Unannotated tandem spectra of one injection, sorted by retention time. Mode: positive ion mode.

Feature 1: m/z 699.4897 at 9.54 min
peak_mz  abundance %
426.3990  1
541.3943  3
558.4202  12
558.4969  1
558.5325  1
579.5344  17
601.5143  22
664.6309  14
682.4763  1
699.4886  100

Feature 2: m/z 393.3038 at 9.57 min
peak_mz  abundance %
149.0236  100
150.0277  88
151.0281  55
167.0349  11
168.0370  11
169.0403  7
279.0924  5
281.1656  7
366.2633  37
380.2801  40

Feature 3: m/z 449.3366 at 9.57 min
peak_mz  abundance %
59.0635  100
149.0237  16
150.0270  16
151.0289  10
168.0392  3
366.2619  8
380.2812  8
393.2131  3
393.2923  15
449.3385  42

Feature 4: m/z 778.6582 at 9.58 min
peak_mz  abundance %
271.0494  13
366.2629  6
380.2810  6
393.2925  15
449.3347  100
491.3389  23
507.3311  7
743.6172  81
761.6334  24
778.6583  73

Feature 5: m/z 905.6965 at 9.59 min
peak_mz  abundance %
413.2655  100
449.3399  4
491.3388  4
743.6225  15
778.6572  14
785.7551  3
803.5461  38
803.7131  3
803.7774  4
905.7092  19

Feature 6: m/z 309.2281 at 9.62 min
peak_mz  abundance %
149.0234  54
150.0265  73
151.0290  100
205.0852  4
206.0885  6
207.0922  25
226.1545  3
281.1675  27
281.2007  3
309.2260  17

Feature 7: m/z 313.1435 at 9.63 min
peak_mz  abundance %
91.0555  32
149.0232  100
205.0862  24
226.9946  7
281.1711  5
309.1231  5
309.1680  4
309.1999  5
309.2293  15
313.1430  30

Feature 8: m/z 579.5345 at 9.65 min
peak_mz  abundance %
301.1414  100
413.2658  23
464.3650  1
478.3882  28
579.5320  15

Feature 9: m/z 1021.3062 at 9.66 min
peak_mz  abundance %
59.0637  2
301.1410  38
327.2908  1
407.2594  1
413.2611  7
478.3860  8
579.2944  5
579.5346  100
694.5370  14
1021.3105  20

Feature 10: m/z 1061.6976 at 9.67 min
peak_mz  abundance %
695.5015  6
717.4881  2
1021.2977  1
1040.7675  31
1045.7238  100
1061.6992  13

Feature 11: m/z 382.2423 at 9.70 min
peak_mz  abundance %
102.1278  24
103.1317  13
115.0775  10
149.0224  100
158.9632  5
181.9798  12
205.0144  21
205.9965  7
206.9883  6
382.2401  18

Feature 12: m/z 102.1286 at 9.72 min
peak_mz  abundance %
57.0728  2
58.0680  6
59.8994  1
60.0474  43
60.0837  20
72.0829  1
74.0981  4
84.0805  1
102.1285  100

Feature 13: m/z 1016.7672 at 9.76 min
peak_mz  abundance %
621.4872  15
623.5088  6
655.5665  3
671.5005  3
695.5013  4
840.5929  6
840.7078  12
841.1624  8
966.7549  100
1016.7695  31

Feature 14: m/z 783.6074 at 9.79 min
peak_mz  abundance %
366.2643  11
439.3837  5
467.4067  6
495.4455  5
523.4753  6
579.5305  2
724.5125  2
740.5408  4
740.6791  23
783.6108  100

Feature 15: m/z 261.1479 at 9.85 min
peak_mz  abundance %
98.9771  57
158.0129  100
159.0116  70
177.0414  76
178.0477  77
195.0154  80
196.0307  70
201.0566  66
219.0741  58
242.9709  67

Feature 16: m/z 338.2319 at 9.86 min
peak_mz  abundance %
59.0634  100
60.0654  17
60.0834  29
101.0603  6
149.0233  7
255.1512  5
261.1264  32
279.1641  4
321.1913  6
321.3151  5

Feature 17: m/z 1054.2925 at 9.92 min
peak_mz  abundance %
293.2271  2
311.2360  2
313.2751  3
355.0696  4
429.0887  2
623.5043  78
695.4991  15
951.7495  7
968.7731  100
1054.2977  32

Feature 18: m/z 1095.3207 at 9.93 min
peak_mz  abundance %
355.0718  9
429.0924  6
503.1055  5
623.5043  47
695.5034  6
951.7325  5
968.7705  96
1054.3000  100
1054.8333  8
1095.3254  38

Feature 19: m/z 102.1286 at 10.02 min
peak_mz  abundance %
57.0729  2
58.0682  7
59.8989  1
60.0474  45
60.0838  18
72.0827  1
74.0980  5
102.1284  100

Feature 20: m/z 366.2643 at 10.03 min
peak_mz  abundance %
88.1132  100
279.0940  1
302.1451  16
366.2644  25

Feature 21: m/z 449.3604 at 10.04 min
peak_mz  abundance %
59.0632  100
219.0627  1
279.0922  5
302.1464  3
366.2064  2
366.2632  56
366.3652  2

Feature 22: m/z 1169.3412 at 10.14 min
peak_mz  abundance %
299.0607  2
355.0695  5
429.0881  7
503.1086  3
825.6940  4
891.2505  5
920.7704  11
1128.3143  100
1128.8645  5
1169.3406  52

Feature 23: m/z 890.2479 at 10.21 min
peak_mz  abundance %
575.4946  2
599.4978  2
855.7364  1
872.7719  10
877.7252  100
890.2478  12

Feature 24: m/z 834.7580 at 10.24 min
peak_mz  abundance %
184.0725  20
535.4722  12
537.4887  6
547.4726  3
549.4893  10
561.4881  12
563.5031  25
575.5018  9
577.5198  6
834.7556  100

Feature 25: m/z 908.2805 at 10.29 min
peak_mz  abundance %
521.4559  1
523.4689  21
549.4885  65
551.5049  33
577.5146  23
604.8325  2
608.8583  1
801.6964  2
822.7568  100
908.2842  85

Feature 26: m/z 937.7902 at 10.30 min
peak_mz  abundance %
523.4744  4
549.4861  17
551.5033  9
577.5195  5
607.8531  2
608.8575  2
822.7513  39
908.2855  100
908.5519  3
937.7979  15

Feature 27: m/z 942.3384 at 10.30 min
peak_mz  abundance %
549.4879  11
551.5107  5
577.5214  4
822.7546  28
908.2814  100
937.5899  5
937.6876  3
937.7918  24
937.8799  6
942.3422  7

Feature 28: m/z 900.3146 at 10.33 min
peak_mz  abundance %
551.5041  11
577.5182  30
578.5226  6
579.5260  5
599.5029  7
625.5175  19
848.7700  14
881.7611  10
898.7853  100
900.3090  10

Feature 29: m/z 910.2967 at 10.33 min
peak_mz  abundance %
565.5154  11
577.5164  11
578.5209  9
579.5288  8
606.8464  6
625.5165  7
898.7838  52
900.3112  14
900.7886  100
910.3014  48

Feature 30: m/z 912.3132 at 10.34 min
peak_mz  abundance %
607.8508  22
608.8579  22
609.8659  16
610.8679  12
611.8774  13
898.7837  8
900.7825  17
910.3010  22
910.7803  21
912.3123  100

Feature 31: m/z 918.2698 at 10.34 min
peak_mz  abundance %
608.8589  1
611.9304  5
612.8845  31
613.8896  100
614.8983  31
615.5178  4
615.8926  5
912.3173  4
915.4199  5

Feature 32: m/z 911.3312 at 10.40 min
peak_mz  abundance %
605.8377  2
606.8461  25
607.8528  30
608.8593  27
609.8665  22
610.8690  17
611.8772  13
612.8844  7
613.8909  3
879.7396  100

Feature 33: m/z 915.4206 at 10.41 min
peak_mz  abundance %
607.8558  6
608.8615  7
609.8663  17
610.8712  95
611.8773  100
612.8832  75
613.8897  32
614.8950  5
879.7417  6
911.3109  22

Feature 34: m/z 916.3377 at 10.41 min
peak_mz  abundance %
609.8676  2
610.8727  24
611.8784  99
612.8845  86
613.8901  45
614.8959  7
913.4163  3
916.3372  100

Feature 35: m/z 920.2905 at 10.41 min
peak_mz  abundance %
610.8730  5
611.8792  39
612.8859  38
613.8912  63
614.8940  93
615.8965  100
616.9024  7
916.3394  16
917.3405  1
917.4158  4

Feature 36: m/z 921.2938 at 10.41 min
peak_mz  abundance %
611.8775  1
612.8865  1
613.8930  6
614.8960  18
615.8989  24
616.9009  9
632.8496  1
633.8593  1
918.3484  2
921.2976  100

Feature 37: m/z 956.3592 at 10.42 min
peak_mz  abundance %
59.0634  6
614.8874  3
615.8931  6
616.9000  5
921.2969  100
935.2486  13
956.3585  59

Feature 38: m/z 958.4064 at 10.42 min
peak_mz  abundance %
59.0635  20
614.8939  2
615.8988  5
616.9084  4
921.2951  100
935.2571  13
955.3233  2
956.3604  91
956.7783  21

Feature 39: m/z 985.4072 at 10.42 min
peak_mz  abundance %
88.1137  2
921.2969  28
935.2524  3
956.3593  24
956.7802  5
958.3748  100
985.3937  23

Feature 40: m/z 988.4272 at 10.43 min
peak_mz  abundance %
88.1133  8
921.2942  15
930.7578  3
956.3582  14
956.7705  3
958.3719  63
985.4062  12
985.7851  2
986.4083  25
988.4229  100

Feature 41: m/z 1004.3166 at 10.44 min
peak_mz  abundance %
921.2909  8
922.2953  20
930.7623  4
956.3578  6
958.3689  31
985.4112  7
986.4120  11
988.4213  100
988.7004  4
988.7457  4

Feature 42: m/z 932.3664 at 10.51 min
peak_mz  abundance %
611.8783  1
612.8862  1
627.9079  3
628.9135  2
900.8079  1
905.7571  3
929.7581  100
932.3672  13

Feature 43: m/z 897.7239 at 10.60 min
peak_mz  abundance %
592.5388  1
599.5064  1
881.7549  100
891.8077  20
897.7237  77

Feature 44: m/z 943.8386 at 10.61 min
peak_mz  abundance %
59.0631  4
612.8798  5
613.8840  68
614.8944  5
881.7604  19
897.7291  42
897.8410  4
917.8256  58
918.3461  84
943.8328  100

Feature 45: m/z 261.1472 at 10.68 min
peak_mz  abundance %
149.0238  100
158.9629  5
178.0454  5
181.9789  13
201.0626  4
205.0143  27
205.0911  5
205.1421  3
205.9892  5
206.9858  8

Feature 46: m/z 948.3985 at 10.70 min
peak_mz  abundance %
439.2024  8
495.2657  29
551.3293  26
607.3898  32
643.9384  3
663.2472  3
663.4529  100
663.6515  3
663.6904  3
948.3946  15

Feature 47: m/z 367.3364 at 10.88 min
peak_mz  abundance %
88.1134  100
89.1161  39
147.1172  1
149.0237  23
161.1331  1
322.3126  1
367.3387  10

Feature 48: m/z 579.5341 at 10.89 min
peak_mz  abundance %
301.1405  100
367.2640  7
367.3354  6
579.5338  23

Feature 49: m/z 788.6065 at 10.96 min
peak_mz  abundance %
184.0735  15
603.5356  1
647.4963  1
770.7960  1
771.4465  1
771.7931  2
786.1013  1
788.6144  100

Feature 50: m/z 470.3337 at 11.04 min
peak_mz  abundance %
135.1172  2
147.1162  4
161.1333  3
175.1368  6
203.1274  2
233.1751  3
243.2116  2
369.3521  100
453.3071  24
470.3325  63

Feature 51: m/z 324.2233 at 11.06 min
peak_mz  abundance %
57.0359  18
59.0548  42
87.0454  19
115.0755  53
173.1178  41
231.1497  13
289.1982  55
307.1752  35
307.2116  44
324.2193  100

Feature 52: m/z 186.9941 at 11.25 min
peak_mz  abundance %
62.9833  14
104.9923  100
118.9442  17
127.9554  16
131.9564  16
145.0995  64
145.9695  21
163.9785  87
181.9875  25
186.9967  56

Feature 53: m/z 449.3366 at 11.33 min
peak_mz  abundance %
59.0634  98
171.1493  1
301.1435  1
317.1155  14
317.1904  8
367.2506  1
449.3402  100

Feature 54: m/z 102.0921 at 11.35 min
peak_mz  abundance %
57.0732  5
58.0680  20
60.0474  100
60.0839  54
72.0827  4
74.0983  14
102.0910  26

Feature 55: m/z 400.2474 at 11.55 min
peak_mz  abundance %
88.1130  65
228.9559  14
287.9663  5
311.2957  11
318.1153  8
359.0951  7
382.3186  11
383.2865  5
383.3461  5
400.2499  100

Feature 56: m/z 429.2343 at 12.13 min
peak_mz  abundance %
149.0221  3
165.0910  4
279.1612  3
289.2003  5
307.2095  12
324.2018  16
324.2377  22
324.3275  68
371.1571  7
429.2368  100

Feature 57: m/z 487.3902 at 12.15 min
peak_mz  abundance %
88.1140  7
289.1959  3
307.2084  3
324.2196  5
324.2464  6
324.3260  21
371.1584  9
429.1163  5
429.2377  100
429.3158  29

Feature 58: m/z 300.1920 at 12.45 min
peak_mz  abundance %
130.9386  5
179.1076  17
197.9504  5
218.1103  4
235.1327  4
235.1703  100
235.2001  4
239.9988  5
283.1763  9
283.2649  4

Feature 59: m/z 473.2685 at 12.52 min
peak_mz  abundance %
173.1151  3
231.1603  6
289.1954  5
307.2190  4
347.2411  10
365.2170  8
365.2442  6
382.2432  52
382.2870  100
382.3835  4

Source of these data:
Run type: pooled QC
Method: QTOF positive mode
Title: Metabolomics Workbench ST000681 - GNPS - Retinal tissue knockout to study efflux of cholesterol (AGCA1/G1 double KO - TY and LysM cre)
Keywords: Metabolomics Workbench, ST000681, MS analysis
Repository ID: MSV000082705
